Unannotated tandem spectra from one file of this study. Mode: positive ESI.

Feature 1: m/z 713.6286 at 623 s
695.150 Th, 1.000; 694.204 Th, 0.466; 696.189 Th, 0.283; 527.227 Th, 0.218; 696.987 Th, 0.212; 595.028 Th, 0.194; 668.277 Th, 0.149; 543.233 Th, 0.144; 670.220 Th, 0.125; 637.964 Th, 0.116; 622.067 Th, 0.095; 669.229 Th, 0.095; 652.111 Th, 0.092; 592.292 Th, 0.088; 677.318 Th, 0.086; 678.452 Th, 0.086; 593.517 Th, 0.084; 613.187 Th, 0.083; 612.240 Th, 0.076; 623.259 Th, 0.075; 583.403 Th, 0.075; 559.096 Th, 0.074; 557.014 Th, 0.073; 676.326 Th, 0.072; 667.050 Th, 0.071; 532.317 Th, 0.071; 639.038 Th, 0.071; 671.339 Th, 0.068; 584.195 Th, 0.066; 597.231 Th, 0.065; 606.489 Th, 0.063; 208.084 Th, 0.063; 470.399 Th, 0.061; 567.226 Th, 0.060; 690.789 Th, 0.060; 600.447 Th, 0.060

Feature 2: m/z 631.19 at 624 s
612.252 Th, 1.000; 613.333 Th, 0.828; 384.197 Th, 0.481; 614.152 Th, 0.307; 515.267 Th, 0.265; 586.411 Th, 0.242; 531.224 Th, 0.211; 570.266 Th, 0.208; 501.366 Th, 0.177; 469.247 Th, 0.176; 468.111 Th, 0.175; 499.309 Th, 0.167; 483.169 Th, 0.167; 587.266 Th, 0.165; 594.491 Th, 0.164; 572.176 Th, 0.161; 502.263 Th, 0.160; 449.718 Th, 0.155; 513.271 Th, 0.138; 516.199 Th, 0.137; 601.283 Th, 0.133; 569.558 Th, 0.130; 532.240 Th, 0.125; 620.754 Th, 0.120; 456.243 Th, 0.119; 556.274 Th, 0.116; 510.421 Th, 0.112; 484.180 Th, 0.111; 494.324 Th, 0.109; 512.228 Th, 0.108; 571.263 Th, 0.107; 460.218 Th, 0.104; 542.229 Th, 0.104; 555.249 Th, 0.100; 600.163 Th, 0.098; 511.416 Th, 0.096

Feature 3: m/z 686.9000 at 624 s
668.205 Th, 1.000; 667.347 Th, 0.861; 614.472 Th, 0.758; 669.128 Th, 0.758; 596.286 Th, 0.489; 670.161 Th, 0.381; 643.209 Th, 0.328; 586.207 Th, 0.315; 650.420 Th, 0.314; 642.315 Th, 0.308; 566.400 Th, 0.278; 539.351 Th, 0.268; 434.415 Th, 0.267; 641.476 Th, 0.262; 554.273 Th, 0.255; 627.164 Th, 0.234; 570.331 Th, 0.232; 392.175 Th, 0.210; 677.448 Th, 0.209; 524.199 Th, 0.206; 671.106 Th, 0.188; 657.298 Th, 0.177; 613.182 Th, 0.174; 525.234 Th, 0.172; 556.611 Th, 0.170; 569.098 Th, 0.166; 515.057 Th, 0.164; 611.328 Th, 0.163; 615.344 Th, 0.156; 538.332 Th, 0.152; 353.347 Th, 0.151; 612.095 Th, 0.149; 572.420 Th, 0.147; 640.719 Th, 0.146; 480.197 Th, 0.141; 565.459 Th, 0.141

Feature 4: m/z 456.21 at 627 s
438.235 Th, 1.000; 308.063 Th, 0.466; 437.215 Th, 0.206; 275.105 Th, 0.117; 276.167 Th, 0.113; 439.265 Th, 0.112; 309.170 Th, 0.087; 420.175 Th, 0.078; 294.139 Th, 0.067; 324.171 Th, 0.044; 341.180 Th, 0.044; 337.117 Th, 0.044; 310.136 Th, 0.041; 396.209 Th, 0.041; 410.185 Th, 0.040; 395.211 Th, 0.040; 338.125 Th, 0.038; 411.227 Th, 0.038; 372.197 Th, 0.037; 258.205 Th, 0.035; 419.326 Th, 0.034; 325.320 Th, 0.033; 339.117 Th, 0.032; 448.039 Th, 0.032; 340.206 Th, 0.030; 446.226 Th, 0.029; 342.134 Th, 0.028; 446.970 Th, 0.027; 440.336 Th, 0.026; 336.162 Th, 0.026; 140.185 Th, 0.026; 323.346 Th, 0.025; 321.270 Th, 0.025; 402.183 Th, 0.024; 449.121 Th, 0.024; 156.193 Th, 0.022

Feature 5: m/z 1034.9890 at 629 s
1015.737 Th, 1.000; 1016.641 Th, 0.995; 974.364 Th, 0.692; 873.335 Th, 0.615; 1019.345 Th, 0.561; 864.131 Th, 0.540; 710.463 Th, 0.510; 992.496 Th, 0.494; 917.842 Th, 0.472; 954.850 Th, 0.463; 810.373 Th, 0.459; 872.023 Th, 0.420; 794.516 Th, 0.413; 905.493 Th, 0.408; 871.352 Th, 0.406; 1017.577 Th, 0.356; 914.208 Th, 0.327; 874.807 Th, 0.313; 953.177 Th, 0.303; 989.856 Th, 0.298; 955.781 Th, 0.295; 950.713 Th, 0.294; 827.238 Th, 0.290; 852.582 Th, 0.287; 893.153 Th, 0.286; 849.233 Th, 0.282; 956.467 Th, 0.275; 824.757 Th, 0.267; 742.481 Th, 0.263; 915.337 Th, 0.259; 840.252 Th, 0.254; 859.561 Th, 0.248; 944.374 Th, 0.246; 806.941 Th, 0.243; 981.394 Th, 0.238; 901.088 Th, 0.235

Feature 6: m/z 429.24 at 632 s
411.167 Th, 1.000; 410.225 Th, 0.774; 249.169 Th, 0.452; 412.194 Th, 0.396; 248.068 Th, 0.283; 339.185 Th, 0.236; 419.892 Th, 0.193; 384.215 Th, 0.172; 348.274 Th, 0.158; 301.278 Th, 0.149; 267.193 Th, 0.144; 369.244 Th, 0.142; 368.146 Th, 0.142; 383.175 Th, 0.141; 298.250 Th, 0.127; 203.217 Th, 0.122; 392.239 Th, 0.121; 393.214 Th, 0.119; 300.183 Th, 0.114; 345.351 Th, 0.113; 283.069 Th, 0.112; 310.244 Th, 0.109; 386.332 Th, 0.100; 343.296 Th, 0.100; 413.226 Th, 0.099; 421.247 Th, 0.096; 370.241 Th, 0.096; 398.307 Th, 0.092; 328.052 Th, 0.091; 282.027 Th, 0.090; 394.320 Th, 0.089; 419.234 Th, 0.088; 385.280 Th, 0.087; 296.215 Th, 0.085; 281.150 Th, 0.081; 156.098 Th, 0.080

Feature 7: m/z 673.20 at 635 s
654.190 Th, 1.000; 655.157 Th, 0.766; 510.286 Th, 0.624; 509.548 Th, 0.477; 656.178 Th, 0.398; 347.306 Th, 0.277; 628.270 Th, 0.259; 330.075 Th, 0.212; 573.166 Th, 0.210; 582.053 Th, 0.201; 511.121 Th, 0.192; 629.157 Th, 0.190; 598.154 Th, 0.183; 643.180 Th, 0.177; 348.212 Th, 0.169; 544.185 Th, 0.168; 599.046 Th, 0.167; 614.208 Th, 0.153; 552.344 Th, 0.146; 630.305 Th, 0.144; 557.397 Th, 0.141; 612.093 Th, 0.135; 492.570 Th, 0.130; 600.158 Th, 0.130; 657.341 Th, 0.129; 572.110 Th, 0.126; 556.184 Th, 0.124; 613.234 Th, 0.122; 526.158 Th, 0.122; 542.057 Th, 0.117; 541.049 Th, 0.116; 662.912 Th, 0.115; 542.975 Th, 0.103; 583.220 Th, 0.101; 575.193 Th, 0.098; 538.177 Th, 0.091

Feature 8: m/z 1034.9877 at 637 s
1019.022 Th, 1.000; 769.374 Th, 0.748; 1020.104 Th, 0.604; 999.536 Th, 0.562; 1018.403 Th, 0.544; 940.168 Th, 0.487; 1023.531 Th, 0.477; 992.867 Th, 0.448; 912.273 Th, 0.426; 1017.791 Th, 0.417; 916.306 Th, 0.341; 962.341 Th, 0.334; 871.164 Th, 0.310; 890.311 Th, 0.304; 976.005 Th, 0.296; 713.507 Th, 0.269; 789.165 Th, 0.261; 1006.499 Th, 0.260; 992.145 Th, 0.260; 1007.275 Th, 0.251; 1022.341 Th, 0.247; 712.174 Th, 0.246; 1005.710 Th, 0.244; 856.456 Th, 0.237; 880.117 Th, 0.236; 938.705 Th, 0.232; 852.463 Th, 0.227; 828.054 Th, 0.227; 851.262 Th, 0.222; 918.998 Th, 0.215; 855.515 Th, 0.213; 988.217 Th, 0.206; 976.685 Th, 0.203; 727.127 Th, 0.202; 888.337 Th, 0.202; 868.959 Th, 0.198

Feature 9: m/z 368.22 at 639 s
350.216 Th, 1.000; 349.206 Th, 0.604; 308.140 Th, 0.180; 351.212 Th, 0.173; 307.143 Th, 0.163; 322.204 Th, 0.106; 205.255 Th, 0.105; 277.964 Th, 0.094; 237.263 Th, 0.092; 324.173 Th, 0.092; 325.192 Th, 0.073; 332.213 Th, 0.070; 239.191 Th, 0.065; 277.096 Th, 0.064; 309.070 Th, 0.063; 268.185 Th, 0.056; 241.225 Th, 0.054; 156.094 Th, 0.053; 323.127 Th, 0.053; 310.386 Th, 0.052; 290.272 Th, 0.050; 235.277 Th, 0.049; 221.042 Th, 0.048; 248.259 Th, 0.044; 338.310 Th, 0.043; 246.186 Th, 0.042; 203.228 Th, 0.041; 188.086 Th, 0.040; 206.177 Th, 0.040; 305.232 Th, 0.040; 207.088 Th, 0.038; 249.307 Th, 0.038; 224.176 Th, 0.038; 210.187 Th, 0.037; 238.299 Th, 0.037; 140.103 Th, 0.036

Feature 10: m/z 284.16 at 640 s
193.181 Th, 1.000; 265.138 Th, 0.738; 274.248 Th, 0.409; 266.116 Th, 0.380; 192.240 Th, 0.148; 267.206 Th, 0.141; 239.204 Th, 0.129; 152.132 Th, 0.110; 170.044 Th, 0.108; 238.227 Th, 0.093; 257.197 Th, 0.079; 184.211 Th, 0.077; 221.251 Th, 0.075; 268.245 Th, 0.073; 137.175 Th, 0.069; 225.166 Th, 0.068; 136.116 Th, 0.065; 166.128 Th, 0.059; 194.218 Th, 0.056; 163.154 Th, 0.052; 224.041 Th, 0.049; 237.171 Th, 0.047; 248.083 Th, 0.047; 195.199 Th, 0.040; 240.202 Th, 0.040; 241.211 Th, 0.039; 154.166 Th, 0.038; 223.127 Th, 0.037; 151.151 Th, 0.036; 253.161 Th, 0.035; 275.290 Th, 0.034; 234.805 Th, 0.033; 254.885 Th, 0.033; 256.189 Th, 0.027; 183.186 Th, 0.027; 169.166 Th, 0.027

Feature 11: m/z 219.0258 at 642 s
203.216 Th, 1.000; 202.163 Th, 0.848; 160.105 Th, 0.364; 176.220 Th, 0.309; 212.830 Th, 0.235; 204.181 Th, 0.207; 200.012 Th, 0.196; 185.018 Th, 0.191; 118.155 Th, 0.174; 178.107 Th, 0.171; 120.027 Th, 0.137; 177.225 Th, 0.131; 160.973 Th, 0.129; 163.111 Th, 0.128; 90.072 Th, 0.112; 173.140 Th, 0.103; 154.184 Th, 0.102; 191.992 Th, 0.084; 167.122 Th, 0.079; 183.162 Th, 0.071; 149.096 Th, 0.063; 136.144 Th, 0.060; 137.103 Th, 0.059; 151.196 Th, 0.055; 132.097 Th, 0.052; 157.008 Th, 0.052; 189.193 Th, 0.051; 209.006 Th, 0.047; 198.014 Th, 0.047; 100.133 Th, 0.043; 194.197 Th, 0.037; 210.184 Th, 0.035; 159.046 Th, 0.026; 78.997 Th, 0.026; 130.943 Th, 0.026; 123.141 Th, 0.026

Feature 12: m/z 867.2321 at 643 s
808.275 Th, 1.000; 807.277 Th, 0.801; 809.276 Th, 0.669; 705.188 Th, 0.508; 706.191 Th, 0.422; 849.486 Th, 0.281; 850.352 Th, 0.277; 543.245 Th, 0.252; 851.526 Th, 0.245; 687.375 Th, 0.208; 707.248 Th, 0.192; 688.192 Th, 0.144; 852.208 Th, 0.135; 858.600 Th, 0.132; 544.299 Th, 0.120; 832.884 Th, 0.106; 834.083 Th, 0.103; 838.311 Th, 0.090; 823.313 Th, 0.085; 721.416 Th, 0.081; 748.278 Th, 0.079; 714.476 Th, 0.074; 673.708 Th, 0.073; 860.677 Th, 0.065; 824.766 Th, 0.065; 752.333 Th, 0.063; 791.150 Th, 0.063; 526.279 Th, 0.059; 772.199 Th, 0.059; 802.911 Th, 0.058; 777.017 Th, 0.057; 823.914 Th, 0.057; 665.406 Th, 0.056; 778.365 Th, 0.055; 545.335 Th, 0.055; 689.307 Th, 0.054

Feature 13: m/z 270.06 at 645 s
253.241 Th, 1.000; 211.252 Th, 0.849; 152.106 Th, 0.620; 170.136 Th, 0.506; 252.154 Th, 0.440; 251.204 Th, 0.331; 137.097 Th, 0.199; 136.062 Th, 0.161; 210.236 Th, 0.150; 228.168 Th, 0.081; 156.181 Th, 0.076; 227.181 Th, 0.056; 236.172 Th, 0.055; 224.133 Th, 0.051; 226.140 Th, 0.051; 141.134 Th, 0.049; 234.176 Th, 0.042; 179.064 Th, 0.031; 181.182 Th, 0.031; 223.212 Th, 0.031; 209.268 Th, 0.027; 158.205 Th, 0.026; 212.189 Th, 0.023; 138.160 Th, 0.023; 124.124 Th, 0.021; 237.229 Th, 0.019; 180.136 Th, 0.017; 183.202 Th, 0.016; 195.244 Th, 0.016; 233.176 Th, 0.015; 222.132 Th, 0.015; 247.287 Th, 0.014; 241.191 Th, 0.014; 171.182 Th, 0.014; 110.002 Th, 0.013; 198.161 Th, 0.012

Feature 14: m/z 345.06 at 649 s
327.224 Th, 1.000; 246.185 Th, 0.838; 326.233 Th, 0.572; 328.139 Th, 0.567; 255.214 Th, 0.520; 118.064 Th, 0.371; 264.104 Th, 0.354; 228.106 Th, 0.324; 156.201 Th, 0.242; 217.204 Th, 0.226; 284.313 Th, 0.213; 213.160 Th, 0.206; 245.263 Th, 0.190; 197.157 Th, 0.169; 285.177 Th, 0.168; 270.094 Th, 0.164; 310.304 Th, 0.145; 165.155 Th, 0.143; 214.073 Th, 0.137; 254.265 Th, 0.133; 309.235 Th, 0.118; 229.220 Th, 0.116; 301.286 Th, 0.115; 336.280 Th, 0.112; 199.186 Th, 0.103; 231.205 Th, 0.101; 180.078 Th, 0.099; 227.114 Th, 0.098; 129.033 Th, 0.092; 247.270 Th, 0.085; 300.230 Th, 0.085; 299.247 Th, 0.076; 257.998 Th, 0.075; 183.154 Th, 0.075; 329.209 Th, 0.075; 215.118 Th, 0.067

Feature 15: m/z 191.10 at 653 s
173.096 Th, 1.000; 130.093 Th, 0.646; 112.056 Th, 0.247; 155.098 Th, 0.184; 172.135 Th, 0.152; 174.161 Th, 0.110; 131.096 Th, 0.086; 122.964 Th, 0.060; 144.176 Th, 0.039; 147.181 Th, 0.012; 148.164 Th, 0.011; 175.089 Th, 0.010

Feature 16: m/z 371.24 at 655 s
254.216 Th, 1.000; 118.110 Th, 0.217; 353.188 Th, 0.197; 352.197 Th, 0.126; 354.203 Th, 0.097; 281.127 Th, 0.089; 199.183 Th, 0.059; 191.011 Th, 0.050; 256.206 Th, 0.049; 147.072 Th, 0.047; 224.070 Th, 0.042; 355.269 Th, 0.041; 208.148 Th, 0.041; 311.022 Th, 0.040; 270.233 Th, 0.038; 235.234 Th, 0.034; 250.137 Th, 0.032; 282.032 Th, 0.032; 310.059 Th, 0.031; 325.272 Th, 0.031; 327.136 Th, 0.029; 328.116 Th, 0.028; 362.388 Th, 0.027; 280.112 Th, 0.026; 255.171 Th, 0.025; 272.254 Th, 0.025; 329.292 Th, 0.025; 258.194 Th, 0.025; 326.285 Th, 0.025; 341.388 Th, 0.025; 342.223 Th, 0.024; 334.057 Th, 0.024; 190.094 Th, 0.023; 238.299 Th, 0.021; 312.164 Th, 0.021; 335.303 Th, 0.021

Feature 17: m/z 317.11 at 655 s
299.216 Th, 1.000; 300.165 Th, 0.381; 274.171 Th, 0.215; 298.253 Th, 0.149; 144.122 Th, 0.106; 217.189 Th, 0.050; 196.153 Th, 0.049; 272.336 Th, 0.044; 273.290 Th, 0.031; 280.186 Th, 0.028; 254.175 Th, 0.025; 184.201 Th, 0.024; 203.164 Th, 0.024; 218.268 Th, 0.022; 257.154 Th, 0.022; 307.897 Th, 0.021; 129.093 Th, 0.020; 281.276 Th, 0.019; 137.148 Th, 0.018; 256.196 Th, 0.017; 228.220 Th, 0.017; 226.209 Th, 0.017; 249.191 Th, 0.016; 215.196 Th, 0.016; 236.279 Th, 0.015; 202.166 Th, 0.014; 147.101 Th, 0.013; 270.227 Th, 0.013; 197.194 Th, 0.013; 201.139 Th, 0.012; 282.248 Th, 0.012; 158.196 Th, 0.011; 199.143 Th, 0.011; 275.053 Th, 0.011; 157.121 Th, 0.010

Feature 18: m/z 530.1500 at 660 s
511.291 Th, 1.000; 512.239 Th, 0.716; 367.166 Th, 0.561; 349.172 Th, 0.511; 469.298 Th, 0.442; 513.220 Th, 0.268; 366.146 Th, 0.235; 347.227 Th, 0.208; 365.150 Th, 0.199; 409.205 Th, 0.160; 485.209 Th, 0.157; 401.237 Th, 0.152; 368.110 Th, 0.148; 520.167 Th, 0.145; 400.127 Th, 0.134; 383.243 Th, 0.131; 429.221 Th, 0.129; 416.098 Th, 0.127; 384.174 Th, 0.121; 510.673 Th, 0.120; 348.189 Th, 0.113; 411.170 Th, 0.112; 467.289 Th, 0.111; 486.202 Th, 0.106; 414.241 Th, 0.103; 493.303 Th, 0.102; 456.199 Th, 0.101; 494.146 Th, 0.097; 439.099 Th, 0.096; 455.052 Th, 0.096; 431.281 Th, 0.092; 470.162 Th, 0.092; 468.557 Th, 0.088; 396.178 Th, 0.087; 520.970 Th, 0.085; 282.098 Th, 0.083

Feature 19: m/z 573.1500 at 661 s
554.169 Th, 1.000; 555.196 Th, 0.938; 556.390 Th, 0.244; 528.175 Th, 0.239; 512.215 Th, 0.204; 542.105 Th, 0.195; 563.520 Th, 0.177; 443.243 Th, 0.159; 473.175 Th, 0.139; 537.178 Th, 0.129; 472.114 Th, 0.129; 230.126 Th, 0.122; 441.149 Th, 0.121; 483.168 Th, 0.112; 384.032 Th, 0.111; 530.122 Th, 0.104; 457.252 Th, 0.104; 515.202 Th, 0.101; 453.261 Th, 0.094; 529.187 Th, 0.094; 498.093 Th, 0.093; 425.104 Th, 0.092; 454.285 Th, 0.087; 346.157 Th, 0.087; 482.122 Th, 0.086; 513.165 Th, 0.080; 459.239 Th, 0.080; 511.380 Th, 0.079; 411.267 Th, 0.079; 458.257 Th, 0.078; 527.125 Th, 0.074; 452.056 Th, 0.073; 474.319 Th, 0.072; 426.241 Th, 0.071; 444.423 Th, 0.070; 381.356 Th, 0.070

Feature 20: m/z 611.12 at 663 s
592.258 Th, 1.000; 593.272 Th, 0.601; 566.231 Th, 0.292; 601.073 Th, 0.215; 594.111 Th, 0.207; 550.109 Th, 0.189; 510.270 Th, 0.182; 567.026 Th, 0.156; 495.270 Th, 0.155; 449.171 Th, 0.149; 482.458 Th, 0.144; 448.205 Th, 0.143; 580.225 Th, 0.136; 537.132 Th, 0.135; 481.421 Th, 0.124; 492.137 Th, 0.122; 520.768 Th, 0.122; 601.799 Th, 0.114; 574.241 Th, 0.108; 568.195 Th, 0.106; 362.021 Th, 0.106; 513.355 Th, 0.105; 465.342 Th, 0.096; 598.391 Th, 0.093; 423.372 Th, 0.093; 551.295 Th, 0.091; 575.396 Th, 0.089; 496.571 Th, 0.088; 505.133 Th, 0.085; 522.089 Th, 0.085; 526.719 Th, 0.083; 509.530 Th, 0.081; 490.174 Th, 0.078; 565.188 Th, 0.077; 426.264 Th, 0.074; 445.243 Th, 0.073

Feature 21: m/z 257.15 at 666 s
140.038 Th, 1.000; 239.205 Th, 0.317; 197.159 Th, 0.234; 238.207 Th, 0.084; 240.297 Th, 0.070; 167.107 Th, 0.065; 213.153 Th, 0.053; 196.155 Th, 0.050; 211.224 Th, 0.048; 214.259 Th, 0.027; 195.112 Th, 0.024; 212.134 Th, 0.020; 154.172 Th, 0.019; 222.247 Th, 0.018; 168.178 Th, 0.013; 123.066 Th, 0.013; 126.132 Th, 0.012; 210.096 Th, 0.012; 229.247 Th, 0.011

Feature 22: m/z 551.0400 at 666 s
532.356 Th, 1.000; 533.272 Th, 0.976; 208.096 Th, 0.777; 531.629 Th, 0.499; 534.405 Th, 0.380; 430.190 Th, 0.319; 490.253 Th, 0.273; 506.285 Th, 0.262; 514.165 Th, 0.250; 541.130 Th, 0.244; 370.264 Th, 0.239; 388.280 Th, 0.233; 421.235 Th, 0.212; 459.986 Th, 0.207; 505.380 Th, 0.190; 403.156 Th, 0.190; 515.413 Th, 0.178; 387.333 Th, 0.174; 435.525 Th, 0.170; 436.365 Th, 0.169; 429.518 Th, 0.162; 520.131 Th, 0.157; 406.181 Th, 0.153; 452.215 Th, 0.150; 385.120 Th, 0.145; 538.381 Th, 0.144; 422.178 Th, 0.140; 437.459 Th, 0.139; 479.374 Th, 0.137; 419.228 Th, 0.134; 451.199 Th, 0.131; 384.076 Th, 0.126; 432.224 Th, 0.117; 431.319 Th, 0.117; 450.441 Th, 0.117; 507.329 Th, 0.116

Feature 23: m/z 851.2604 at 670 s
792.267 Th, 1.000; 690.307 Th, 0.944; 672.276 Th, 0.528; 793.280 Th, 0.413; 528.295 Th, 0.411; 510.308 Th, 0.382; 527.315 Th, 0.346; 691.328 Th, 0.302; 509.233 Th, 0.275; 689.322 Th, 0.272; 673.325 Th, 0.258; 834.341 Th, 0.188; 671.266 Th, 0.161; 791.227 Th, 0.129; 511.265 Th, 0.125; 347.228 Th, 0.124; 835.278 Th, 0.107; 794.403 Th, 0.102; 732.333 Th, 0.101; 529.314 Th, 0.101; 348.170 Th, 0.088; 836.234 Th, 0.084; 467.212 Th, 0.059; 630.301 Th, 0.049; 366.271 Th, 0.046; 365.154 Th, 0.045; 762.500 Th, 0.043; 692.432 Th, 0.043; 468.250 Th, 0.041; 733.335 Th, 0.036; 706.195 Th, 0.032; 629.373 Th, 0.031; 780.084 Th, 0.030; 833.716 Th, 0.030; 631.215 Th, 0.029; 705.249 Th, 0.029

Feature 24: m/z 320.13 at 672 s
301.216 Th, 1.000; 302.200 Th, 0.577; 204.204 Th, 0.551; 303.281 Th, 0.488; 261.143 Th, 0.432; 276.299 Th, 0.176; 259.129 Th, 0.176; 260.206 Th, 0.173; 229.191 Th, 0.163; 262.209 Th, 0.156; 275.215 Th, 0.129; 188.241 Th, 0.114; 310.822 Th, 0.107; 274.269 Th, 0.094; 246.049 Th, 0.089; 283.141 Th, 0.082; 226.224 Th, 0.080; 273.165 Th, 0.077; 205.193 Th, 0.076; 234.187 Th, 0.074; 304.361 Th, 0.068; 310.140 Th, 0.062; 284.311 Th, 0.058; 191.217 Th, 0.057; 232.224 Th, 0.052; 203.242 Th, 0.049; 144.172 Th, 0.048; 175.145 Th, 0.047; 251.231 Th, 0.044; 218.193 Th, 0.042; 248.217 Th, 0.042; 289.186 Th, 0.041; 235.045 Th, 0.041; 187.152 Th, 0.040; 158.154 Th, 0.039; 297.963 Th, 0.036

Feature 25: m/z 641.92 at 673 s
623.289 Th, 1.000; 624.291 Th, 0.718; 597.442 Th, 0.539; 625.212 Th, 0.455; 622.558 Th, 0.453; 580.403 Th, 0.242; 512.292 Th, 0.238; 581.213 Th, 0.207; 598.333 Th, 0.205; 494.154 Th, 0.202; 543.199 Th, 0.193; 566.974 Th, 0.193; 526.321 Th, 0.170; 521.169 Th, 0.170; 525.380 Th, 0.164; 528.293 Th, 0.156; 415.063 Th, 0.156; 582.274 Th, 0.155; 583.179 Th, 0.144; 266.015 Th, 0.134; 527.258 Th, 0.132; 596.371 Th, 0.126; 541.290 Th, 0.123; 507.327 Th, 0.106; 611.277 Th, 0.101; 509.195 Th, 0.101; 579.408 Th, 0.093; 595.125 Th, 0.089; 607.095 Th, 0.087; 467.325 Th, 0.085; 478.274 Th, 0.084; 479.119 Th, 0.083; 456.341 Th, 0.083; 552.146 Th, 0.083; 599.278 Th, 0.082; 522.098 Th, 0.082

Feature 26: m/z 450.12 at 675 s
390.155 Th, 1.000; 403.010 Th, 0.728; 330.178 Th, 0.694; 432.230 Th, 0.549; 381.133 Th, 0.330; 431.215 Th, 0.296; 414.274 Th, 0.274; 223.077 Th, 0.243; 389.437 Th, 0.231; 360.077 Th, 0.229; 269.167 Th, 0.146; 332.128 Th, 0.131; 440.364 Th, 0.129; 365.176 Th, 0.128; 433.224 Th, 0.126; 288.248 Th, 0.115; 404.084 Th, 0.097; 359.005 Th, 0.097; 262.095 Th, 0.097; 406.225 Th, 0.093; 407.203 Th, 0.093; 405.215 Th, 0.086; 227.136 Th, 0.081; 280.179 Th, 0.079; 342.298 Th, 0.075; 350.302 Th, 0.073; 302.098 Th, 0.071; 303.097 Th, 0.069; 272.143 Th, 0.068; 441.441 Th, 0.062; 351.223 Th, 0.062; 331.354 Th, 0.061; 270.162 Th, 0.061; 329.079 Th, 0.061; 246.168 Th, 0.061; 415.317 Th, 0.061

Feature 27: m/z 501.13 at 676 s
482.281 Th, 1.000; 483.287 Th, 0.811; 484.325 Th, 0.298; 380.131 Th, 0.239; 385.217 Th, 0.238; 368.110 Th, 0.204; 456.229 Th, 0.200; 387.235 Th, 0.173; 338.187 Th, 0.164; 426.379 Th, 0.154; 353.186 Th, 0.154; 372.184 Th, 0.152; 440.291 Th, 0.152; 386.231 Th, 0.151; 400.157 Th, 0.145; 381.138 Th, 0.142; 457.232 Th, 0.137; 441.319 Th, 0.129; 490.894 Th, 0.128; 401.329 Th, 0.120; 371.189 Th, 0.117; 320.310 Th, 0.116; 464.329 Th, 0.111; 354.279 Th, 0.111; 339.114 Th, 0.107; 470.290 Th, 0.107; 443.359 Th, 0.104; 370.118 Th, 0.100; 382.089 Th, 0.100; 411.122 Th, 0.099; 454.338 Th, 0.092; 491.549 Th, 0.091; 369.160 Th, 0.090; 439.472 Th, 0.089; 388.251 Th, 0.088; 392.363 Th, 0.085

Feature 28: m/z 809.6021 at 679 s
791.374 Th, 1.000; 790.484 Th, 0.817; 689.202 Th, 0.629; 792.349 Th, 0.388; 748.184 Th, 0.351; 764.236 Th, 0.281; 647.174 Th, 0.260; 662.208 Th, 0.260; 789.814 Th, 0.234; 678.901 Th, 0.205; 690.137 Th, 0.194; 750.208 Th, 0.194; 765.262 Th, 0.192; 693.365 Th, 0.187; 793.006 Th, 0.186; 773.198 Th, 0.183; 766.263 Th, 0.162; 562.275 Th, 0.154; 691.209 Th, 0.153; 692.281 Th, 0.150; 735.451 Th, 0.140; 772.076 Th, 0.140; 663.272 Th, 0.136; 301.331 Th, 0.135; 508.382 Th, 0.135; 746.220 Th, 0.135; 774.479 Th, 0.132; 679.813 Th, 0.132; 694.440 Th, 0.127; 466.090 Th, 0.126; 527.221 Th, 0.124; 621.955 Th, 0.124; 708.329 Th, 0.122; 676.454 Th, 0.120; 720.163 Th, 0.120; 604.244 Th, 0.117

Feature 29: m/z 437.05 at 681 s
419.300 Th, 1.000; 418.285 Th, 0.802; 346.298 Th, 0.511; 257.103 Th, 0.376; 316.224 Th, 0.309; 393.158 Th, 0.295; 420.336 Th, 0.270; 400.248 Th, 0.263; 376.254 Th, 0.222; 428.017 Th, 0.211; 308.147 Th, 0.210; 427.113 Th, 0.201; 392.157 Th, 0.188; 320.248 Th, 0.186; 347.202 Th, 0.172; 274.225 Th, 0.171; 249.132 Th, 0.165; 401.304 Th, 0.160; 289.180 Th, 0.158; 337.305 Th, 0.156; 275.236 Th, 0.144; 377.188 Th, 0.142; 305.237 Th, 0.140; 391.294 Th, 0.134; 303.192 Th, 0.130; 317.204 Th, 0.130; 406.331 Th, 0.129; 336.034 Th, 0.128; 322.277 Th, 0.128; 261.966 Th, 0.122; 321.366 Th, 0.122; 290.220 Th, 0.121; 140.121 Th, 0.115; 394.301 Th, 0.115; 382.394 Th, 0.113; 319.286 Th, 0.108

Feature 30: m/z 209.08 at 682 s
191.092 Th, 1.000; 190.023 Th, 0.986; 192.143 Th, 0.611; 166.125 Th, 0.442; 125.150 Th, 0.378; 165.110 Th, 0.332; 123.132 Th, 0.277; 140.136 Th, 0.246; 164.108 Th, 0.240; 136.163 Th, 0.223; 84.088 Th, 0.197; 151.182 Th, 0.169; 167.133 Th, 0.122; 168.195 Th, 0.121; 187.923 Th, 0.104; 149.076 Th, 0.088; 182.236 Th, 0.086; 180.120 Th, 0.078; 148.047 Th, 0.076; 153.163 Th, 0.066; 178.155 Th, 0.065; 129.100 Th, 0.053; 121.137 Th, 0.044; 173.119 Th, 0.043; 179.224 Th, 0.043; 174.901 Th, 0.041; 176.127 Th, 0.041; 193.096 Th, 0.031; 170.120 Th, 0.030; 147.064 Th, 0.027; 124.126 Th, 0.025; 96.104 Th, 0.025

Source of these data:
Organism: Bacillus
MS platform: LTQ FT
This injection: material: bacterial colony; method: nanoDESI LTQ FT
Dataset: MS/MS networking guided analysis of molecule and gene cluster families - Figure 1
Repository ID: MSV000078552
